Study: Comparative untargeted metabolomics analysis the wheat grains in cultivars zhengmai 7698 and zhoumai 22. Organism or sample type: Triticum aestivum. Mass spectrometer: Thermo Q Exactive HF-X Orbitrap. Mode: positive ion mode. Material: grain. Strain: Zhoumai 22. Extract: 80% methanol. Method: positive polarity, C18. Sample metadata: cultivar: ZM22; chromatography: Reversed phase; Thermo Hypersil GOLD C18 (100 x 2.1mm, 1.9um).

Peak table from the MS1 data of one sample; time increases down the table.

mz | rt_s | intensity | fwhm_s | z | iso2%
360.2508 | 421 | 6.9e6 | 5 | 1 | -
351.1203 | 421 | 5.0e6 | 4 | - | -
381.2612 | 421 | 2.8e7 | 5 | 1 | -
297.1857 | 421 | 6.2e6 | 44 | - | -
281.1725 | 421 | 4.1e6 | 5 | - | -
243.1357 | 422 | 1.8e7 | 4 | 1 | -
277.2163 | 422 | 1.1e7 | 8 | 1 | -
351.1843 | 422 | 8.5e6 | 4 | 1 | -
295.2266 | 422 | 5.6e6 | 21 | 1 | -
451.2093 | 422 | 3.9e6 | 8 | 1 | -
417.3088 | 422 | 3.8e6 | 5 | 1 | -
338.2665 | 422 | 1.7e7 | 6 | 1 | -
426.3729 | 422 | 5.7e6 | 5 | 1 | -
429.2731 | 422 | 5.0e6 | 5 | 1 | -
567.2930 | 423 | 1.4e7 | 5 | 1 | 9
430.3680 | 423 | 6.1e6 | 4 | 1 | -
351.2140 | 424 | 1.3e7 | 9 | 1 | -
425.3349 | 424 | 7.6e6 | 4 | 1 | -
383.2771 | 424 | 5.8e6 | 6 | 1 | -
249.1826 | 424 | 4.1e6 | 8 | - | -
223.0637 | 424 | 1.0e7 | 5 | - | -
361.2349 | 424 | 5.9e6 | 11 | 1 | -
387.3581 | 425 | 4.1e6 | 4 | - | -
409.3399 | 425 | 4.9e6 | 4 | 1 | -
367.2819 | 426 | 7.6e6 | 5 | 1 | -
293.2108 | 426 | 7.5e6 | 12 | 1 | -
267.1931 | 426 | 7.2e6 | 5 | 1 | -
441.2247 | 426 | 6.9e6 | 4 | 1 | -
374.2333 | 426 | 6.8e6 | 4 | 1 | -
489.0709 | 426 | 3.7e6 | 4 | 1 | -
493.2806 | 427 | 2.4e7 | 4 | 1 | 6
537.2448 | 427 | 1.6e7 | 5 | 1 | -
531.2369 | 427 | 9.4e6 | 5 | 1 | -
363.2506 | 427 | 7.8e6 | 10 | - | -
241.1774 | 427 | 5.2e6 | 4 | - | -
1007.5363 | 427 | 4.8e6 | 4 | 1 | -
317.1723 | 427 | 1.6e7 | 5 | 1 | -
507.2925 | 427 | 5.0e6 | 5 | 1 | -
395.2882 | 428 | 1.7e7 | 5 | 1 | -
290.2090 | 428 | 1.4e7 | 10 | - | -
355.2953 | 428 | 1.1e7 | 5 | 1 | -
373.3060 | 428 | 4.6e6 | 5 | - | -
238.1778 | 429 | 6.8e6 | 4 | 1 | -
316.3209 | 430 | 2.8e7 | 5 | 1 | -
331.1879 | 430 | 1.1e7 | 6 | 1 | -
389.2297 | 430 | 9.2e6 | 7 | 1 | -
383.2098 | 430 | 5.4e6 | 5 | 1 | -
301.1773 | 431 | 2.6e7 | 4 | 1 | -
357.2013 | 431 | 1.5e7 | 7 | 1 | -
302.3053 | 431 | 9.5e6 | 4 | 1 | -
323.1593 | 431 | 5.5e6 | 4 | 1 | -
294.2415 | 431 | 9.3e6 | 14 | - | -
279.2318 | 432 | 2.8e7 | 4 | 1 | -
385.2257 | 432 | 1.5e7 | 4 | 1 | -
353.1997 | 432 | 1.2e7 | 5 | 1 | -
297.2421 | 432 | 9.6e6 | 5 | 1 | -
269.1723 | 432 | 5.2e6 | 5 | - | -
311.2580 | 432 | 4.5e6 | 4 | - | -
261.1375 | 432 | 4.3e6 | 4 | - | -
315.2530 | 432 | 4.2e6 | 4 | - | -
427.2043 | 432 | 3.9e6 | 4 | - | -
299.1617 | 433 | 2.1e7 | 4 | 1 | -
277.1796 | 433 | 1.0e7 | 5 | 1 | -
555.3133 | 433 | 1.0e7 | 6 | 1 | -
351.2526 | 433 | 5.9e6 | 5 | - | -
311.2014 | 433 | 5.6e6 | 47 | - | -
360.2507 | 433 | 7.0e6 | 7 | 1 | -
393.2614 | 434 | 9.5e6 | 4 | - | -
367.2454 | 434 | 6.8e6 | 17 | 1 | -
241.1774 | 434 | 6.5e6 | 4 | 1 | -
431.2766 | 434 | 4.3e6 | 4 | - | -
183.1356 | 435 | 7.5e6 | 4 | - | -
257.1512 | 436 | 1.6e7 | 5 | 1 | -
444.3835 | 436 | 9.2e6 | 4 | 1 | -
574.3116 | 436 | 4.6e6 | 5 | 1 | -
552.3295 | 436 | 4.1e6 | 5 | 1 | -
135.0327 | 437 | 9.8e6 | 154 | - | -
403.2933 | 437 | 4.2e6 | 5 | - | -
362.2664 | 437 | 1.6e7 | 7 | 1 | -
558.3166 | 437 | 7.1e6 | 7 | - | -
437.3389 | 437 | 5.3e6 | 22 | - | -
332.3159 | 437 | 4.4e6 | 10 | - | -
313.1772 | 437 | 4.3e6 | 14 | 1 | -
429.2728 | 437 | 4.0e6 | 4 | - | -
220.1673 | 438 | 1.0e7 | 5 | 1 | -
198.1854 | 438 | 7.7e6 | 4 | - | -
350.2664 | 438 | 4.8e6 | 20 | 1 | -
288.1935 | 438 | 3.9e6 | 6 | - | -
272.2948 | 438 | 3.8e6 | 8 | - | -
271.1668 | 438 | 2.3e7 | 4 | 1 | -
351.0904 | 438 | 1.3e7 | 47 | - | -
303.0991 | 438 | 7.0e6 | 4 | 1 | -
298.2740 | 439 | 5.8e6 | 9 | 1 | -
121.0174 | 439 | 4.8e6 | 148 | - | -
431.3247 | 439 | 4.7e6 | 5 | 1 | -
165.0608 | 439 | 4.7e6 | 154 | - | -
278.2479 | 440 | 1.6e7 | 9 | 1 | -
529.2785 | 440 | 6.1e6 | 5 | 1 | -
295.1880 | 440 | 6.0e6 | 5 | - | -
245.1748 | 440 | 4.6e6 | 5 | - | -
350.2094 | 440 | 4.1e6 | 8 | - | -
208.1673 | 441 | 2.1e7 | 4 | 1 | -
389.2661 | 441 | 1.2e7 | 5 | 1 | -
246.1465 | 441 | 1.2e7 | 5 | 1 | -
395.2770 | 441 | 6.4e6 | 5 | 1 | -
413.2872 | 441 | 4.7e6 | 5 | - | -
332.2195 | 441 | 5.8e6 | 7 | - | -
239.1618 | 442 | 8.2e6 | 5 | 1 | -
240.2322 | 442 | 6.2e6 | 5 | 1 | -
343.2954 | 442 | 6.0e6 | 5 | 1 | -
301.2138 | 442 | 4.5e6 | 8 | 1 | -
365.2774 | 443 | 1.4e7 | 5 | 1 | -
471.3082 | 443 | 3.9e6 | 5 | 1 | -
431.2883 | 443 | 1.3e7 | 4 | 1 | 7
291.1931 | 444 | 1.3e7 | 6 | 1 | -
332.3158 | 444 | 1.1e7 | 4 | 1 | -
272.2947 | 445 | 1.1e7 | 4 | 1 | -
479.2976 | 445 | 1.1e7 | 5 | 1 | -
339.2506 | 445 | 8.7e6 | 9 | 1 | -
310.2352 | 446 | 5.0e6 | 5 | 1 | -
351.2515 | 446 | 8.8e6 | 8 | 1 | -
279.1591 | 447 | 2.6e7 | 9 | 1 | -
167.0227 | 447 | 1.0e7 | 149 | - | -
317.1149 | 447 | 9.0e6 | 9 | 1 | -
882.5181 | 447 | 4.5e6 | 95 | - | -
303.1469 | 448 | 1.2e7 | 9 | - | -
445.3037 | 448 | 7.9e6 | 5 | 1 | -
301.1204 | 448 | 4.5e6 | 9 | - | -
251.1981 | 449 | 7.5e6 | 3 | - | -
321.1671 | 449 | 7.2e6 | 4 | 1 | -
879.4969 | 449 | 6.9e6 | 101 | - | -
291.2293 | 449 | 5.5e6 | 5 | - | -
301.1246 | 449 | 4.4e6 | 6 | - | -
338.3028 | 449 | 4.1e6 | 4 | - | -
463.2064 | 449 | 2.3e7 | 6 | 1 | -
409.2558 | 449 | 2.2e7 | 5 | 1 | -
282.2791 | 449 | 1.4e7 | 14 | 1 | -
355.2265 | 449 | 1.3e7 | 4 | 1 | -
535.2213 | 449 | 1.1e7 | 5 | 1 | -
327.2317 | 449 | 9.2e6 | 6 | 1 | -
341.2473 | 449 | 5.0e6 | 4 | 1 | -
423.2140 | 449 | 4.8e6 | 4 | - | -
485.1885 | 449 | 4.6e6 | 6 | - | -
415.2471 | 449 | 3.9e6 | 5 | - | -
191.0856 | 450 | 1.2e7 | 4 | 1 | -
277.1199 | 450 | 7.7e6 | 4 | 1 | -
262.1778 | 450 | 4.7e6 | 5 | - | -
353.2683 | 450 | 1.1e7 | 6 | 1 | -
289.1538 | 451 | 2.8e7 | 4 | 1 | -
407.1815 | 451 | 3.8e6 | 5 | - | -
181.0496 | 452 | 2.8e7 | 5 | 1 | -
383.2040 | 452 | 1.8e7 | 5 | 1 | -
881.5144 | 452 | 8.9e6 | 92 | - | -
263.2369 | 452 | 8.4e6 | 7 | 1 | -
248.1622 | 452 | 7.2e6 | 5 | - | -
336.2306 | 452 | 6.9e6 | 7 | - | -
363.1114 | 452 | 4.2e6 | 4 | - | -
333.1743 | 452 | 3.8e6 | 6 | - | -
436.2691 | 452 | 3.8e6 | 8 | - | -
373.2370 | 452 | 3.7e6 | 7 | - | -
339.1907 | 453 | 2.4e7 | 5 | 1 | -
857.5146 | 453 | 1.2e7 | 110 | 1 | 17
579.2927 | 453 | 9.7e6 | 4 | 1 | -
382.2264 | 453 | 5.6e6 | 6 | - | -
903.4967 | 453 | 4.8e6 | 89 | - | -
347.1896 | 453 | 4.6e6 | 5 | - | -
599.5031 | 453 | 4.5e6 | 116 | 1 | -
764.5194 | 453 | 4.2e6 | 91 | - | -
395.1376 | 453 | 4.1e6 | 9 | - | -
281.1723 | 453 | 2.9e7 | 9 | 1 | -
451.3545 | 454 | 4.3e6 | 24 | 1 | -
534.3165 | 454 | 1.4e7 | 5 | 1 | -
512.3346 | 454 | 1.3e7 | 5 | 1 | -
368.4250 | 454 | 4.5e6 | 5 | 1 | -
292.2246 | 455 | 1.8e7 | 5 | 1 | -
319.2246 | 455 | 1.7e7 | 4 | 1 | -
310.2351 | 455 | 9.5e6 | 5 | 1 | -
272.2947 | 455 | 5.1e6 | 4 | - | -
419.2403 | 456 | 5.3e6 | 5 | 1 | -
349.2348 | 456 | 4.4e6 | 12 | 1 | -
419.1827 | 456 | 7.2e6 | 4 | 1 | -
362.2663 | 456 | 5.0e6 | 5 | - | -
134.9965 | 457 | 1.3e7 | 125 | - | -
281.1906 | 457 | 4.4e6 | 67 | - | -
319.1304 | 457 | 2.5e7 | 4 | 1 | -
297.1484 | 457 | 5.8e6 | 4 | 1 | -
270.1828 | 457 | 4.0e6 | 5 | - | -
285.2424 | 458 | 6.1e6 | 6 | 1 | -
337.1772 | 458 | 5.6e6 | 5 | 1 | -
267.1931 | 458 | 4.6e6 | 5 | - | -
220.1309 | 458 | 1.1e7 | 5 | - | -
339.2505 | 459 | 2.0e7 | 4 | 1 | -
367.2454 | 460 | 7.5e6 | 5 | 1 | -
261.2213 | 460 | 1.5e7 | 8 | - | -
380.2107 | 460 | 1.1e7 | 8 | 1 | -
352.2248 | 460 | 5.3e6 | 7 | 1 | -
447.3232 | 460 | 5.2e6 | 22 | - | -
281.2953 | 460 | 4.3e6 | 4 | - | -
234.1829 | 461 | 2.4e7 | 4 | 1 | -
212.2010 | 461 | 1.6e7 | 5 | 1 | -
